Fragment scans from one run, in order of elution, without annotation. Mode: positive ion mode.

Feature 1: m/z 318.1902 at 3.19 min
318.1907 999
204.1089 264
203.1026 216
120.0758 198
201.1304 168
316.1827 156
286.0092 153
86.0981 132
223.0522 120
226.8488 114
263.0573 111
275.0760 108
176.1288 102
213.0985 102
275.0179 102
153.1024 99
132.1038 96
200.1334 96
159.9415 93
104.0727 90
171.1064 90
238.0287 90
245.9426 90
311.1419 90
226.0879 87
130.0550 84
162.0718 84
203.1395 84

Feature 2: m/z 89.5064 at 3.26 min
87.0031 999
77.9972 197
82.9967 182
77.0004 117
86.0042 105
79.0004 80

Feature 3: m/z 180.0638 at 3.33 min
105.0333 999
180.0653 404
140.0040 268
98.9761 205
123.0440 205
84.0785 89
165.0088 89
176.0225 83
102.0523 77
106.0335 77
98.9563 74
157.9747 74
116.9727 71
140.9636 71
141.0018 71
91.0374 65
107.0397 65
178.1117 59
158.0125 56
138.9806 48
144.9340 48

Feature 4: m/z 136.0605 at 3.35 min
136.0596 999
119.0366 107
89.0124 55
116.0142 42
119.0826 34

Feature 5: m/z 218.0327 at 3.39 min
98.9760 999
177.0180 838
158.0095 805
132.9542 709
116.9846 693
211.9918 483
120.0785 467
162.9304 467
99.9797 451
159.1094 451
181.9639 451
196.0220 451
105.0322 435
173.9864 435
180.0347 435
182.0233 435
110.0687 387
134.9955 387
96.9945 354
136.0775 354
191.9931 354
198.9954 338
144.0554 322
195.0160 209

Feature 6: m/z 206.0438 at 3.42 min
132.0154 999
160.0413 774
86.0049 457
145.0054 348
183.0219 294
158.9754 286
151.0702 248
174.0366 240
187.0167 232
142.9522 217
181.0283 217
148.0832 201
166.0174 194
182.9151 186
162.0903 163
165.0056 163
178.9690 163
186.9418 163
114.0021 155
188.0743 155
149.0723 147
202.8830 139
144.0780 132
150.9659 132
177.0758 132
142.9875 124
132.9869 101
146.0564 93

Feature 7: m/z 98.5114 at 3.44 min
96.0071 999
87.0059 841
82.9958 421
96.9924 421

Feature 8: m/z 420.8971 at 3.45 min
420.8978 999
185.1612 853
86.0958 533
415.2278 433
129.1024 400
213.1610 363
414.8949 340
84.0749 200
136.0595 180
400.2214 160
201.1266 150
248.0030 140
133.0620 133
384.0896 133
376.7368 127
364.7590 123
145.0607 120
330.0578 120
165.0893 117
234.0476 113
258.1221 113
385.1090 113
334.7328 110
157.0609 107
279.0966 107
284.8591 107
323.3557 107
398.2308 107

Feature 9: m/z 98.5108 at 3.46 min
96.0094 999
87.0039 889
82.0163 365
86.0045 365
90.9472 304
77.9988 244

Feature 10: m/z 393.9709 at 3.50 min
187.1422 999
129.1016 528
215.1367 212
171.1148 169
84.0792 145
188.1458 145
393.9672 134
86.0947 117
142.1187 109
212.1376 105
136.0641 92
216.1429 84
303.2157 81
340.9402 81
84.0430 78
240.1330 78
322.1962 75
140.0678 74
199.1098 68
286.1820 68
359.1946 68
158.0876 63
116.0692 57
223.1023 56
168.1049 54
257.0320 52
272.1431 52
162.0219 50

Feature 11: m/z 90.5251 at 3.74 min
87.0035 999
77.9978 185
88.0216 61
82.9967 38

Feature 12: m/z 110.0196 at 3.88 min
87.0073 999
107.0104 999
96.0063 902
96.9979 774
99.9469 677

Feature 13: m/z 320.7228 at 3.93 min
143.1159 999
171.1107 899
244.1630 507
86.0961 255
320.7221 229
130.0870 195
226.1541 162
129.1011 160
147.1133 132
172.1093 122
245.1628 113
192.0996 109
285.2028 105
199.1780 101
319.1812 101
302.7939 77
123.1196 75
222.2194 75
114.0663 73
265.1259 71
285.7092 71
302.0653 71
84.0842 69
286.2065 67
185.1751 65
224.1016 65
277.9135 65
143.0752 63

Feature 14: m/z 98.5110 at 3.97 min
87.0055 999
77.9992 574
82.0184 370
88.0040 305
95.0094 278
82.9951 222

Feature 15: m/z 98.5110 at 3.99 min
87.0039 999
77.9565 343
82.9972 281
92.9111 135
78.0880 125

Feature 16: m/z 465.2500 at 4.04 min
465.2553 999
130.0846 356
369.1412 356
379.2306 313
244.1610 300
357.2439 274
450.2551 274
173.0531 270
264.9553 227
453.2352 227
457.0474 223
100.0386 206
379.7412 206
86.0998 201
130.0478 197
215.1010 193
275.1045 171
405.1517 171
444.2848 171
460.9367 171
226.1158 167
284.1216 167
226.1483 163
148.0623 159
159.0039 159
402.1357 159
264.0443 154
294.1754 154

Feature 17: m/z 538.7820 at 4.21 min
538.7873 999
129.1027 397
498.4930 163
213.0879 148
84.0812 116
507.4998 107
226.1178 100
245.1293 86
84.0430 79
250.1171 72
276.1769 72
344.1338 72
184.1077 70
418.2921 67
313.1690 65
348.1938 63
240.1305 61
86.0996 58
209.0865 57
102.0558 55
159.0922 55
248.9188 55
183.1481 54
147.1120 53
215.1372 53
260.1953 53
433.9460 53
470.7574 53

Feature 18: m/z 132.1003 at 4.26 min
132.1011 999
86.0963 809
111.0191 217
113.9613 217
97.0287 185
89.0100 113
92.0564 108
107.9316 104
88.9507 81

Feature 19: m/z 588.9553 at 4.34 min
588.9556 999
120.0813 112
213.0830 104
129.1012 92
530.1917 75
219.0776 74
244.1292 73
114.0546 67
226.1219 67
569.2542 65
195.1139 63
421.8319 62
218.1531 61
535.8972 61
577.0841 59
406.1481 55
587.1400 55
550.2790 52
200.1204 51
245.1149 51
130.0499 50
198.1046 50
401.1488 50
496.5815 50
576.5401 50
184.1068 48
549.2554 48
585.8057 47

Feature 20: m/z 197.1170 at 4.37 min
155.9736 999
197.1181 720
173.9824 606
179.1078 459
142.9479 180
132.9572 168
135.1145 138
150.9675 126
161.0944 120
137.0961 96
179.0227 96
136.9271 87
110.0096 81
152.1130 78
160.9815 78
174.9880 78
184.0487 78
77.0373 75
172.9692 75
109.0983 72
152.9713 57
155.0122 51

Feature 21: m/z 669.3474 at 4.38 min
669.3469 999
129.1001 359
226.1173 290
667.0526 281
646.9126 253
610.2658 239
126.0558 226
359.1779 226
199.1041 216
102.0553 212
244.1281 207
185.1345 198
598.1851 193
195.1153 170
496.0880 161
556.6546 161
663.6262 161
380.0551 157
666.3527 157
138.0556 152
147.1030 147
213.0782 147
575.1277 147
620.4984 147
622.9889 147
667.4506 147
187.0987 143
263.1233 143

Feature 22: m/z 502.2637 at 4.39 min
129.1007 999
502.2658 594
86.0581 556
86.0934 500
244.1243 412
84.0794 363
114.0537 356
120.0778 352
226.1247 340
260.1942 303
379.1642 303
159.0745 261
185.0990 254
490.5088 238
141.1033 235
213.0870 227
102.0527 204
479.9444 197
198.1218 193
461.6512 189
301.1331 178
468.7784 178
84.0452 170
233.9485 159
304.0941 159
115.0583 155
295.1332 151
361.6563 151

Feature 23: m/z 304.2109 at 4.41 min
304.2141 999
85.0261 224
208.9541 100
245.1351 94
93.0730 77
177.0339 77
125.0244 73
145.0504 69
192.1878 69
120.0125 67
171.9904 67
236.1171 67
300.0179 63
255.9964 61
152.0074 59
249.0395 59
120.0770 52
205.0682 50
227.1308 50
150.9883 48
160.9902 48
187.1229 48
186.0994 46
157.0181 44
189.0395 44
193.1496 44
285.0587 44
136.0620 42

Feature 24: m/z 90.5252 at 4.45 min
87.0028 999

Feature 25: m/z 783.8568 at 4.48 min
783.8557 999
129.0996 282
213.0852 72
344.1305 66
226.1191 65
780.4230 62
781.0773 61
227.1382 55
281.1135 53
409.2144 53
235.1164 52
465.1620 51
780.2152 50
658.2964 49
726.9112 48
567.3027 47
768.1882 45
782.1626 40
120.0846 39
327.1594 39
544.5279 39
681.3802 39
285.0577 38
415.1670 38
749.9680 38
758.3413 37
84.0809 36
145.0607 36

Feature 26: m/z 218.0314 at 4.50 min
166.9605 999
98.9745 764
144.0969 666
146.9954 646
177.0009 646
156.9845 627
159.0108 607
154.0694 529
116.9991 490
156.0017 490
194.9668 490
134.8690 470
163.1136 470
130.9873 450
155.0892 450
143.0083 411
209.0679 392
193.9771 372
158.9912 353

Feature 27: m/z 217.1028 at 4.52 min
217.1027 999
132.9563 202
161.9862 121
174.9847 112
159.0168 109
175.0226 102
188.0050 99
209.9823 93
158.0328 90
187.9819 90
195.0184 87
104.9874 84
124.0160 81
166.9787 78
111.9838 74
158.0750 74
176.9311 71
138.0133 65
158.0110 65
193.0016 65
209.0301 65
137.0255 56
176.9748 56
192.9674 50
156.9664 47
191.0651 43

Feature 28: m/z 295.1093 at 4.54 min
295.1121 999
102.0369 322
166.0815 293
120.0775 244
192.0981 178
85.0074 169
158.0096 169
249.0884 140
255.0278 140
293.1301 132
122.0183 128
171.0834 128
217.9829 128
234.9863 120
98.9617 116
210.8978 116
253.0085 116
293.1046 116
197.0202 111
212.9382 111
272.0467 111
280.7638 111
119.0033 107
134.9559 95
247.0004 95
100.0213 91
221.1252 87
84.0778 83

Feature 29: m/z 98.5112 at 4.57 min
87.0029 999
96.0006 781
83.9760 656

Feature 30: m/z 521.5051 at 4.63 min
498.4933 999
333.6573 185
519.1084 185
507.4990 182
185.0992 171
86.0975 168
195.0105 143
337.1226 143
515.6803 143
472.8183 132
473.5369 132
519.5323 132
176.9469 125
427.0042 125
162.0168 121
476.6760 121
116.0733 118
215.0510 118
397.1279 118
489.7296 118
83.0820 114
245.0980 114
403.1551 114
464.0767 111
521.4985 111
137.0601 107
268.1172 107
280.1306 107

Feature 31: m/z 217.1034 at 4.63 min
217.1020 999
174.9939 251
195.0170 236
176.0399 192
177.0779 177
115.9624 172
112.0848 167
194.9850 167
213.9970 167
89.9627 138
157.0047 138
189.1326 138
192.9798 123
156.0532 118
86.0581 98
147.0012 98
174.9549 98
128.9836 84
158.0088 84
155.9712 79
132.9535 54

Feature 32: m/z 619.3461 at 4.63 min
619.3438 999
120.0817 248
332.1554 217
375.0999 101
129.1023 97
157.0957 97
427.2240 95
280.1719 93
381.0778 93
173.1270 91
411.1873 85
183.1548 77
417.2554 77
594.1081 74
273.1064 72
320.1543 70
540.9096 70
550.6465 68
181.0988 66
282.1794 66
286.2106 66
461.9841 66
602.0431 66
446.8944 64
550.2435 64
558.9573 64
599.5419 64
86.0970 62

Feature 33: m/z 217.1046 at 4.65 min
217.1036 999
192.9885 199
155.9709 142
148.0485 122
199.1308 122
141.0896 108
190.0521 105
151.9706 98
159.0067 91
195.0497 91
212.9927 91
128.9823 81
200.0200 81
160.9870 78
173.0141 71
174.9775 61
197.1116 61
181.1321 54
211.0059 54
211.0322 51

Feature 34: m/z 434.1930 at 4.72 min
434.1991 999
159.0816 720
305.1516 676
202.1276 455
127.1106 353
179.0477 294
287.1382 279
212.1035 255
359.1680 250
313.0370 220
162.0195 206
420.1562 196
361.9931 186
238.9913 181
178.1177 171
218.0915 171
432.0647 166
131.0364 162
288.1284 162
116.0702 157
324.1882 157
234.1172 152
295.9570 152
358.1465 152
203.0164 147
292.9370 147
76.0198 132
129.0670 127

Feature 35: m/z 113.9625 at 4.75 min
113.9627 999
90.9460 358
100.9395 243
98.0086 165

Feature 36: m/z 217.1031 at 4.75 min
217.1023 999
98.9761 250
140.0038 121
153.0654 121
192.0120 117
133.9522 109
191.9717 109
131.0874 105
165.0029 98
157.0078 94
194.9591 94
132.9580 90
150.9586 90
158.9964 90
175.0170 90
130.9963 82
170.8895 78
116.0691 74
172.0898 74
197.1371 51

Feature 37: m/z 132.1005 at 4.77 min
86.0950 999
132.1025 489
90.9042 121
121.0016 83
92.8986 79
82.9804 69

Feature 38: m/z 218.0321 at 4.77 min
157.0810 999
195.9584 999
177.0589 945
95.0167 891
98.9732 891
173.0064 891
192.0108 891
174.0499 864
197.0320 864
207.0608 864
172.9784 810
201.0974 756
159.0207 702
183.0088 675
146.9994 648
195.0102 621
167.9988 594
143.0119 567
182.1154 567
191.0183 540
168.9478 513
177.0187 513
173.0809 486
153.9341 459
135.0025 324

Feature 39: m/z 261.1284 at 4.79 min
261.1261 999
158.9943 323
244.0920 107
219.0311 102
237.0305 76
174.9937 74
98.9725 62
177.0040 62
182.0094 59
200.0208 59
201.0258 59
160.0074 57
163.0332 57
228.1594 57
107.0823 55
224.0512 55
130.0465 52
141.0720 52
238.0345 52
166.9073 50
238.9848 50
158.0041 47
188.0391 40
243.1151 38

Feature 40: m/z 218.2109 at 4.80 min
218.2120 999
169.1225 127
158.9995 101
100.9957 96
142.0019 93
200.1998 90
171.0298 87
173.8136 87
98.9732 75
201.0908 75
179.0387 72
202.9543 72
209.0963 72
209.0546 70
163.0162 67
176.9765 58
76.9269 55
172.0160 49
199.0947 49
212.9739 49
142.9590 38

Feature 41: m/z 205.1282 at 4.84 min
205.1285 999
178.1158 263
181.9965 188
170.0386 119
103.0205 110
147.0035 91
167.9688 85
133.0032 81
174.0090 78
121.9633 75
202.0631 75
140.0314 69
163.9602 66
185.9592 66
187.0352 66
187.0818 66
145.0586 63
176.0764 60
180.9786 60
183.9183 56
188.0688 56

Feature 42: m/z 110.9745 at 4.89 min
96.0076 999
87.0042 942
99.0113 647
77.9978 606
110.9771 321
107.0256 140

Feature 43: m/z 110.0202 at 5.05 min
77.9989 999
99.0142 763
87.0018 644
96.0061 548
86.0064 301
105.0918 140

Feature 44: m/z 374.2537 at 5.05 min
374.2534 999
299.1346 124
171.1449 111
322.1037 101
200.9648 92
135.1163 87
321.1122 87
371.7162 87
347.9712 84
138.0490 79
211.0703 79
251.0406 77
95.0832 74
202.0503 74
335.9490 72
211.0236 69
320.1107 69
171.9891 67
238.0521 67
289.1164 67
338.1873 67
117.0751 64
153.1298 64
216.9781 64
338.0085 64
135.0800 62
291.1106 62
297.1665 62

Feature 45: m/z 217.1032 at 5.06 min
217.1053 999
174.9894 200
211.0584 196
176.9898 178
119.0837 137
198.1532 126
115.9508 111
137.0045 111
194.9852 111
198.0200 111
184.2287 104
140.0010 96
175.9861 92
192.0110 89
193.0260 74
106.0415 70
173.9818 70
132.9560 67
209.9802 67
144.9532 63
162.0343 63
174.9727 52
192.9532 52

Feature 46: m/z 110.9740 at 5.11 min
87.0030 999
96.0087 275
88.0050 244
77.9971 182
90.0066 155
99.0081 151
100.9540 151
109.0298 151
99.9466 146
99.9985 142
110.9722 124
108.0153 115

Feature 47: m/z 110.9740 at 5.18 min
87.0036 999
96.0094 889
99.0136 863
77.9967 762
110.9741 381
97.0095 271
79.0122 254
88.0048 254
90.9494 186
81.9634 161
95.9748 127

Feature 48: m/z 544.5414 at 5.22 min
498.4902 999
544.5392 995
507.5044 358
510.0069 243
136.0759 184
86.0933 176
226.1106 152
526.7748 144
498.9984 142
271.1019 136
297.1472 125
170.0996 107
479.2704 105
510.5058 105
498.0249 101
198.1213 93
102.0544 91
481.2109 91
119.0488 87
231.1193 87
506.2679 87
451.9359 83
221.9681 81
488.2343 81
461.1155 79
509.4921 79
526.5026 79
264.2283 77

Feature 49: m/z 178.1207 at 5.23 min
178.1182 999
119.0458 151
113.0332 108
130.9780 101
134.9707 101
160.9949 79
132.0034 75
133.0986 72
89.0593 50

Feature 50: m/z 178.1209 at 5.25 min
178.1235 999
175.0779 132
159.0049 114
100.9820 73
155.9678 73
153.9297 42

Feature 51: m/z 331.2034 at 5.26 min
331.2010 999
210.1857 202
268.1744 123
286.1838 103
251.1420 81
314.1851 77
259.0866 55
211.2022 46
225.1267 45
287.1826 45
228.1980 43
288.9615 43
315.1554 43
147.1132 42
240.1670 39
135.0046 35
206.0212 34
289.1491 34
285.1965 31
205.1012 30
209.0734 29
173.1352 28
204.0195 28
178.1615 27
262.1821 25
279.1495 25
279.2136 25
122.0239 24

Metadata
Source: Mus musculus
Acquired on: maXis
Health: autism spectrum disorder model
Data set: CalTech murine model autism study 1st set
